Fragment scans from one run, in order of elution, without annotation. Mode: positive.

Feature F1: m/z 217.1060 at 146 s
141.0121=32
149.0443=58
192.9465=66
196.0710=116
197.1199=25
198.9853=140
217.1040=999

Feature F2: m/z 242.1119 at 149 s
133.0945=18
161.0606=20
163.0269=31
167.0636=24
174.0763=21
176.0694=40
189.0801=46
193.0437=20
198.0825=69
202.9500=20
219.0543=23
220.0950=222
229.0909=17
242.1095=999

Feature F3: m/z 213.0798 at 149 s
138.0360=416
147.0343=175
152.9533=280
157.1096=269
193.9770=365
194.9426=260
195.0058=289
195.1275=422
196.1020=175
206.2024=65
213.0777=999

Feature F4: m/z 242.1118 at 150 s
132.0412=20
145.0458=25
152.0598=48
161.0690=23
177.1583=26
183.0793=23
189.0436=47
189.0816=50
198.0859=72
219.0535=23
220.0970=130
230.1374=24
234.0702=23
242.1099=999

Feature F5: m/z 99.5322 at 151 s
99.0036=999
99.0423=168

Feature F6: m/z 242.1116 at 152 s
139.0518=91
152.0556=66
167.0662=509
168.0643=49
177.0931=46
189.0808=75
191.9412=62
207.0575=85
220.0981=161
220.2567=23
221.1007=64
232.9293=62
233.0621=52
242.1111=999

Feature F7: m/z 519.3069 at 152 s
131.0710=193
133.0878=242
139.0767=148
177.1144=134
195.1261=165
195.1518=127
316.9709=143
326.8759=145
359.1389=145
405.8622=143
499.0059=136
507.4970=209
508.4975=149
519.3050=999

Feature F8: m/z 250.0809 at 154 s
85.0369=155
107.0486=321
140.0240=142
159.0029=153
170.9931=204
182.9930=194
185.0559=161
193.0588=290
201.0079=159
213.0239=153
219.0138=234
234.9098=143
237.0195=221
250.0812=999

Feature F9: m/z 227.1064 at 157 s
135.1168=108
158.9624=83
160.9701=75
161.0616=173
166.9641=55
174.0691=112
183.0753=100
186.9562=79
189.0456=69
205.0927=717
206.0919=84
209.0498=92
227.1030=999

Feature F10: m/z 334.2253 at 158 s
86.0979=46
149.0604=46
181.0487=92
215.1278=620
215.2225=68
225.9182=67
241.2105=54
245.1209=61
297.1300=49
305.0906=84
312.1264=194
329.1940=63
332.2146=42
334.2219=999

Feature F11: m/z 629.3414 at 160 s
231.0557=19
312.0606=22
327.0906=23
428.7442=17
451.5539=25
466.8589=25
466.9063=19
475.9592=21
478.9294=19
518.3134=24
545.9929=16
551.5421=27
614.2761=24
629.3333=999

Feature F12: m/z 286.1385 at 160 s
89.0634=29
163.9778=21
171.0329=19
205.0983=30
218.0505=22
220.0940=18
225.0170=19
234.1031=21
241.0964=17
252.0779=17
263.0840=23
264.1238=212
277.0960=22
286.1373=999

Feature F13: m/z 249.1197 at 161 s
161.0654=30
163.0280=6
174.0729=8
183.0771=33
189.0432=40
196.0856=15
205.0915=64
207.0537=53
215.0581=6
227.1047=172
228.1039=9
233.0697=50
234.0709=6
249.1177=999

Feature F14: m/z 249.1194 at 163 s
161.0663=45
167.0805=10
174.0706=24
183.0772=70
189.0445=23
193.0663=25
196.0863=26
205.0899=143
207.0572=33
218.0976=10
225.0707=14
227.1044=173
233.0709=56
249.1180=999

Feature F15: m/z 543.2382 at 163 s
129.0597=68
233.0686=129
251.0787=91
277.1003=200
284.0547=62
303.1076=59
316.0897=63
453.1980=72
480.9926=62
497.2285=999
498.2339=250
498.5007=93
500.2251=85
507.5008=130

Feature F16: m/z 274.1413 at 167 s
111.0452=227
133.0879=147
154.0720=111
176.0697=114
193.0640=269
198.0857=98
207.0867=94
219.0851=361
250.1198=112
251.1140=281
263.1103=94
264.1089=125
272.1307=246
274.1373=999

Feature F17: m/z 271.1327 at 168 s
161.0644=58
183.0747=24
189.0459=59
196.0862=36
205.0905=44
207.0551=54
218.0981=25
227.1039=88
233.0733=33
249.1178=234
250.1215=27
251.0770=57
252.9630=24
271.1303=999

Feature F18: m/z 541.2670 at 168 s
101.0691=26
315.2815=21
325.1225=25
422.9166=24
428.8339=22
481.3586=24
503.2378=21
507.4936=27
507.9971=35
521.4987=24
526.9938=28
528.5160=27
539.2700=118
541.2617=999

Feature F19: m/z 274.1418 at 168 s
90.0625=53
129.0596=99
133.0816=84
154.0734=124
156.1409=155
177.1121=62
193.0625=73
194.0741=65
219.0795=119
252.0808=84
255.0047=88
264.1077=59
272.1321=125
274.1386=999

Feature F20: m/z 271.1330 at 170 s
198.9315=418
214.0951=307
215.0190=219
216.9025=336
218.8879=143
234.9522=999
235.1672=190
249.1158=242
251.0837=146
252.9668=371
253.1256=257
254.9638=196
261.1239=146
271.1297=435

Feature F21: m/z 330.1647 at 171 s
89.0597=44
171.0880=29
172.0273=31
175.0330=29
220.1327=30
233.0722=46
284.0783=31
286.1554=34
299.9530=29
308.1519=75
311.0932=56
311.1172=41
322.6885=50
330.1612=999

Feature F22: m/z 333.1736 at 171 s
105.0328=38
161.0573=51
181.0502=45
203.0524=37
266.0757=69
271.0959=40
285.0735=59
287.1338=58
299.0688=40
300.9984=44
308.9643=53
331.1690=44
331.2176=51
333.1714=999

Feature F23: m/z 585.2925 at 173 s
273.0357=17
293.1424=16
344.0811=19
410.0011=16
435.2837=18
500.9089=16
504.9735=16
521.3289=19
523.5933=16
535.8176=15
561.2533=22
574.5506=18
583.2907=58
585.2883=999

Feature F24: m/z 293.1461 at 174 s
174.0760=72
189.0425=57
216.1167=42
240.1134=44
243.8906=41
249.9644=49
251.0820=79
263.1578=56
271.1256=110
271.9356=48
274.0737=50
277.0964=162
285.1617=52
293.1449=999

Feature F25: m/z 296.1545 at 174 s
89.0601=157
119.0021=159
154.1196=172
161.0212=137
207.0543=172
209.0360=131
209.1275=126
234.9485=126
262.9141=130
277.0623=186
281.0897=236
287.0783=186
294.1499=254
296.1526=999

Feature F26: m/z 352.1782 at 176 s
133.0854=88
137.0524=58
177.1221=64
183.0815=56
203.0584=62
207.0471=59
217.1293=52
220.1411=55
233.0713=104
237.0659=62
326.9662=72
330.1778=81
344.1872=154
352.1741=999

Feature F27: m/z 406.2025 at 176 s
89.0580=129
102.0902=120
217.1020=116
223.9332=129
270.9732=102
277.0944=103
305.1663=111
312.8555=103
316.8506=139
329.0109=113
349.1964=102
380.1884=104
403.6897=237
406.2004=999

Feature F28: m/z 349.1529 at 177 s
189.0406=136
225.0680=75
229.1405=107
233.0708=162
251.0826=119
258.9062=54
259.0986=38
277.0962=194
295.1075=41
316.1619=39
326.1470=999
326.2602=38
326.6510=223
327.1568=149

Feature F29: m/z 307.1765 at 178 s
89.0581=601
133.0872=999
134.0861=337
181.0464=731
188.1045=329
203.1072=290
204.8789=369
243.1254=322
249.9161=340
262.1053=250
271.1639=286
275.0821=337
283.1722=586
305.1587=934

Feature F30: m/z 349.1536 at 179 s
95.0442=128
202.1071=160
211.0697=111
229.1380=258
233.0697=204
243.0168=103
265.0697=174
278.0980=101
291.1065=154
315.6578=115
321.1273=124
322.1294=100
326.1478=999
328.1375=125

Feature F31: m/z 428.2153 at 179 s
95.0846=41
167.0605=35
285.1471=42
286.1436=34
306.1487=35
317.1599=38
349.1870=69
350.1960=101
388.1388=36
391.9045=36
409.7060=43
425.2013=52
425.7123=173
428.2142=999

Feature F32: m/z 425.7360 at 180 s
173.0790=639
181.0663=832
196.1331=558
202.1098=527
217.1058=922
233.0670=760
250.0373=664
254.1131=573
275.1436=568
285.1828=522
329.1507=598
349.1849=517
382.8573=806
393.2105=999

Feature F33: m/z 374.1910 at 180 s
83.0539=220
175.1607=192
217.1045=292
233.0730=257
245.1176=253
247.1363=199
299.0715=194
307.1073=194
316.9462=243
348.6683=241
352.1750=318
355.2204=204
371.2240=211
374.1901=999

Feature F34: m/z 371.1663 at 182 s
163.0283=77
189.0419=108
207.0545=107
225.0692=47
233.0703=81
251.0785=127
277.0981=91
278.1027=45
326.1526=66
337.1681=131
348.1623=999
348.6624=379
355.2226=62
371.1685=74

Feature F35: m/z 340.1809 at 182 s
90.0660=29
133.0883=23
177.1100=26
181.0522=21
197.0942=19
210.1335=20
242.9638=21
283.1742=18
284.1087=20
296.9229=29
332.2205=19
337.6676=54
338.1744=22
340.1780=999

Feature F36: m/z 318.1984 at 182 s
89.0588=502
131.0667=140
133.0865=999
146.0934=150
155.1018=138
161.0605=129
167.0306=173
167.0642=142
177.1120=359
221.1362=263
240.0781=135
271.0614=147
298.9253=138
310.3878=149

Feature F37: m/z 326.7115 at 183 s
89.0607=704
110.0700=318
133.0871=999
176.1213=257
177.0764=289
183.0996=315
228.1668=260
236.9523=335
241.1378=240
270.1497=240
283.1662=245
306.9037=286
309.1858=355
313.8302=248

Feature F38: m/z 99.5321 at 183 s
80.9915=271
88.0235=999
98.0276=569

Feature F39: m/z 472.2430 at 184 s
109.0299=32
217.1061=122
261.1302=81
285.1340=42
305.1555=67
349.1873=67
393.2167=22
435.2250=24
437.2386=39
445.2301=41
469.2309=161
469.7339=205
470.2281=59
472.2395=999

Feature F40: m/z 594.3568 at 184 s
147.0448=255
189.2229=164
191.0731=309
316.0807=177
372.8845=224
375.8934=177
383.1527=300
415.7827=181
417.1458=188
480.7586=278
541.3093=596
545.7035=164
592.3792=154
594.3513=999

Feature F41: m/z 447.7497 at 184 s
89.0606=309
119.0607=291
133.0865=685
195.1234=557
239.1529=661
241.1028=286
283.1726=999
297.8448=311
327.1990=458
347.1752=340
392.1933=340
425.8278=275
435.2261=390
436.2342=291

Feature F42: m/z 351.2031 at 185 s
89.0598=999
107.0705=69
133.0868=863
134.0879=75
144.0735=78
166.0892=96
177.1128=269
188.1055=234
210.1161=111
221.1405=230
283.1755=265
310.0903=104
327.2011=77
340.7144=103

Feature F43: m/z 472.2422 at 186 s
217.1051=147
261.1309=43
263.0864=38
305.1590=114
349.1791=112
393.2033=38
394.2175=43
437.2372=39
445.2491=69
453.2122=47
469.2282=145
469.7315=79
470.2290=56
472.2378=999

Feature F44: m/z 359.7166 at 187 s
89.0606=937
133.0863=678
134.0904=532
177.1111=411
188.1029=517
189.0452=373
245.0833=377
251.0800=373
263.0829=999
315.1519=507
338.0086=442
351.2083=576
357.7224=436
358.1790=383

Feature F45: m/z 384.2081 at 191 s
89.0593=921
117.0911=145
124.0792=134
133.0866=999
134.0904=232
155.0951=163
175.0940=121
177.1134=723
199.1224=197
221.2467=116
265.1612=143
283.1740=239
327.1969=121
384.2063=367

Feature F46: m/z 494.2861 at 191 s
89.0603=316
133.0858=999
153.0632=263
177.1095=237
195.1231=852
215.1029=247
239.1496=495
283.1799=384
327.2050=574
328.1923=350
371.2281=504
391.2080=252
435.2243=285
479.2522=319

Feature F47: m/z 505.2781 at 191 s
109.0297=375
133.0877=332
153.0521=285
195.1167=270
217.1023=699
239.1530=360
241.1061=350
261.1281=931
285.1367=328
305.1527=999
349.1907=785
393.2103=400
437.2368=822
481.2630=286

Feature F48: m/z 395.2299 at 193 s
89.0600=999
133.0857=973
133.1088=168
134.0936=153
166.0879=215
177.1124=639
178.1129=173
188.1069=228
221.1393=269
283.1678=142
316.1027=105
327.1968=127
358.1124=109
384.2346=252

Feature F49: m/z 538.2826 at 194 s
133.0867=38
153.0535=36
261.1302=55
285.1352=40
305.1596=97
349.1839=63
393.2202=44
405.2071=36
437.2341=55
481.2689=50
535.2702=101
535.7700=111
536.2767=59
538.2802=999

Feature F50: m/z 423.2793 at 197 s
89.0632=140
133.0880=999
134.0900=100
177.1112=456
188.1011=92
189.0427=123
210.1119=180
233.0697=108
262.1145=90
276.1567=180
277.0977=109
365.1612=104
406.2538=211
417.2424=329

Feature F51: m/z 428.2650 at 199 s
89.0598=400
102.0683=76
124.0807=66
133.0861=999
134.0912=79
155.0983=98
164.1034=56
177.1131=704
199.1255=79
221.1392=142
265.1633=67
283.1748=95
327.2007=58
353.2166=62

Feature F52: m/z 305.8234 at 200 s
133.0928=126
181.0375=146
189.0435=144
218.0991=268
227.8820=156
230.9250=106
233.0629=205
240.1177=116
246.0240=148
262.1402=134
263.1290=124
277.0933=111
295.1009=141
305.8190=999

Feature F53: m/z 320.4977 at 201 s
133.0860=177
152.0616=534
174.0720=239
189.0443=653
196.0896=495
207.0542=922
218.0979=483
227.1112=178
233.0709=824
240.1114=646
251.0788=999
277.0979=791
293.1456=187
306.1536=313

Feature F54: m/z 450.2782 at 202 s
89.0599=673
102.0686=67
131.0701=51
133.0864=999
134.0887=62
155.0997=96
177.1127=674
178.1154=75
199.1279=146
221.1402=269
243.1517=116
265.1644=80
283.1752=92
327.2021=62

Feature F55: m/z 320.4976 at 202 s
189.0374=404
207.0566=695
230.9382=294
233.0690=999
247.0744=283
249.1108=409
251.0793=304
262.1270=498
263.0381=268
277.1001=309
278.1014=275
293.1510=587
302.0716=317
303.1170=349

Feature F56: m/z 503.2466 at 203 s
207.0584=194
233.0732=142
251.0820=259
259.0869=132
303.1119=96
348.1597=97
436.7215=132
437.2469=104
469.2469=171
469.7564=167
472.2554=266
480.2399=999
480.7388=443
481.2453=146

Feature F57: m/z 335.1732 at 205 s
102.0699=70
144.0770=121
155.0993=58
177.1072=56
188.0924=53
207.0530=86
219.7830=77
249.0604=49
251.0825=103
259.0837=86
277.0974=147
284.1726=52
333.0628=999
335.1723=621

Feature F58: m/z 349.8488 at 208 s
89.0594=609
124.0851=120
133.0858=999
134.0925=166
155.1029=165
177.1140=524
190.0480=144
199.1218=117
221.1336=242
240.1131=143
265.1694=135
283.1700=171
328.1971=128
349.8458=662

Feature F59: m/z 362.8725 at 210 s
89.0599=855
133.0859=999
152.0596=186
174.0722=380
177.1058=278
189.0407=179
207.0534=270
233.0694=543
251.0809=467
262.1227=235
277.0966=338
283.1739=203
284.1502=177
347.1359=197

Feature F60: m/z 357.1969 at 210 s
89.0602=356
133.0864=999
134.0897=183
139.0551=236
166.0890=183
175.0880=364
177.1140=534
196.0863=465
218.1004=265
232.1380=169
233.0662=200
251.0820=230
262.1213=340
283.1797=280

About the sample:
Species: Homo sapiens
Acquired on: maXis
Preparation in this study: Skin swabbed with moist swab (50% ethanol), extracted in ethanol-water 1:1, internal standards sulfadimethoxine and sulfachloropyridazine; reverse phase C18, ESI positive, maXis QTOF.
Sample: extract: ethanol-water 1:1; method: C18 reverse phase, ESI positive, maXis; clinical group: healthy; material: facial skin swab
Data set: Shiseido skin samples
Keywords: skin, beauty products
MassIVE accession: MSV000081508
